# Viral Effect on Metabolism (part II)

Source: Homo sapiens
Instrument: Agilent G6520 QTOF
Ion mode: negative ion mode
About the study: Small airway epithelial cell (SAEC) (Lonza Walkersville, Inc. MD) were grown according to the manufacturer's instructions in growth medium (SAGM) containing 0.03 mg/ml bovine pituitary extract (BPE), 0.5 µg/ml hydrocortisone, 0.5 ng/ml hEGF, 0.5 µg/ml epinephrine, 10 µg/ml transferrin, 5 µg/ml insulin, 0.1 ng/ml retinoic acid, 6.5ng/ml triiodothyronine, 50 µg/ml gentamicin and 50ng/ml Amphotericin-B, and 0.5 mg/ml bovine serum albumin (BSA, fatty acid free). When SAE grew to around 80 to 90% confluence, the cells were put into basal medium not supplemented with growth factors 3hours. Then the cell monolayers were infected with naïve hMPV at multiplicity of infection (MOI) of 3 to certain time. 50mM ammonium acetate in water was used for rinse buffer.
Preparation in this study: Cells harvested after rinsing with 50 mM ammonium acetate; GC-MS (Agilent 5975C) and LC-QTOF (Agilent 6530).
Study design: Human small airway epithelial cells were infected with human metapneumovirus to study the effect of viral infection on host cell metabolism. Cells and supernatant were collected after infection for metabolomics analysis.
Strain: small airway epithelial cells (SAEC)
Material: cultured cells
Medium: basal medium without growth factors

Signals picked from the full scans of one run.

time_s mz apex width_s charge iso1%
181 478.292 2.1e4 11 1 31
182 436.282 1.4e4 11 1 25
182 243.063 5.9e3 27 1 15
182 500.275 3.2e3 13 1 44
184 293.178 1.2e4 8 1 15
184 397.225 8.1e3 9 1 26
184 441.252 4.7e3 9 1 29
184 476.278 3.3e3 13 1 34
185 353.199 1.3e4 8 1 20
185 299.131 9.1e3 8 1 22
186 452.276 4.2e3 12 - -
187 309.174 1.4e4 9 1 18
189 450.262 6.9e3 11 1 25
189 217.029 4.1e3 40 - -
189 286.102 3.2e3 91 - -
191 215.033 1.1e4 61 - -
192 265.148 2.0e4 9 1 15
192 607.263 4.6e3 9 1 26
193 250.144 7.2e3 9 - -
193 367.357 4.2e3 10 1 32
193 280.984 4.1e3 89 - -
195 325.184 6.7e3 10 1 21
196 385.072 5.0e3 56 - -
198 365.341 6.1e3 9 1 30
199 311.169 5.2e3 12 1 25
201 230.987 4.6e3 63 - -
203 399.106 3.5e3 13 - -
203 180.991 3.4e3 64 - -
205 337.310 6.1e3 10 1 28
207 363.090 3.7e4 51 1 16
207 401.055 4.5e3 33 - -
207 271.084 3.8e3 79 - -
208 380.083 7.6e3 50 - -
209 311.294 5.0e3 11 1 28
210 707.210 3.2e3 39 1 27
211 59.014 1.1e4 93 - -
213 423.109 8.2e3 42 - -
214 341.109 6.1e5 44 1 13
214 309.279 7.5e3 11 1 24
214 130.993 3.4e3 82 - -
215 134.047 2.2e5 20 1 7
215 401.128 5.9e4 41 1 17
215 887.564 5.0e4 13 1 50
216 885.548 3.3e4 13 1 56
216 113.024 4.2e3 52 - -
218 883.533 8.6e3 12 1 48
218 625.378 7.9e3 12 - -
218 305.248 7.7e3 11 1 24
218 307.263 6.5e3 12 1 27
219 509.349 3.9e3 12 1 45
219 463.323 3.6e3 12 1 31
220 283.264 9.4e5 11 1 18
220 379.250 1.0e4 13 1 26
220 365.265 4.1e3 15 1 22
220 495.333 3.1e3 12 1 36
221 861.548 5.3e4 13 1 49
221 859.533 2.9e4 14 1 48
221 857.517 7.2e3 14 1 50
221 670.345 3.4e3 12 1 46
223 328.231 5.3e3 10 1 27
223 473.206 4.8e3 19 1 30
224 89.025 8.0e3 46 - -
224 728.386 3.5e3 13 1 42
225 281.248 1.1e5 12 1 19
225 386.271 5.4e3 15 1 36
225 529.157 4.9e3 39 - -
225 399.087 4.2e3 24 - -
226 835.532 4.2e4 13 1 45
226 472.201 2.0e4 20 - -
227 130.087 1.6e5 20 1 7
227 833.517 4.4e4 14 1 47
227 166.051 1.0e4 9 - -
227 269.248 7.6e3 15 1 24
227 831.501 6.0e3 13 1 51
227 367.105 4.3e3 47 1 23
228 279.232 1.2e4 12 1 21
228 494.183 4.2e3 20 1 24
228 405.107 3.9e3 53 - -
228 271.228 3.3e3 13 1 24
231 807.502 2.0e4 14 1 48
231 384.257 5.8e3 11 1 32
232 248.973 2.0e4 91 - -
232 351.220 6.9e3 10 1 25
232 597.348 4.6e3 14 1 39
232 337.235 3.2e3 15 1 32
233 255.233 7.2e5 9 1 17
233 805.486 5.6e3 14 1 60
233 209.069 4.6e3 17 - -
233 239.077 3.3e3 15 - -
234 193.054 1.1e4 89 - -
234 247.047 5.8e3 15 - -
235 377.084 1.4e5 49 - -
235 379.080 5.1e4 50 - -
235 179.056 2.1e4 17 - -
237 700.359 7.0e3 15 1 34
238 254.231 1.0e4 6 - -
238 59.023 7.6e3 5 - -
238 198.085 6.4e3 6 - -
238 89.034 5.1e3 5 - -
238 359.255 5.1e3 5 - -
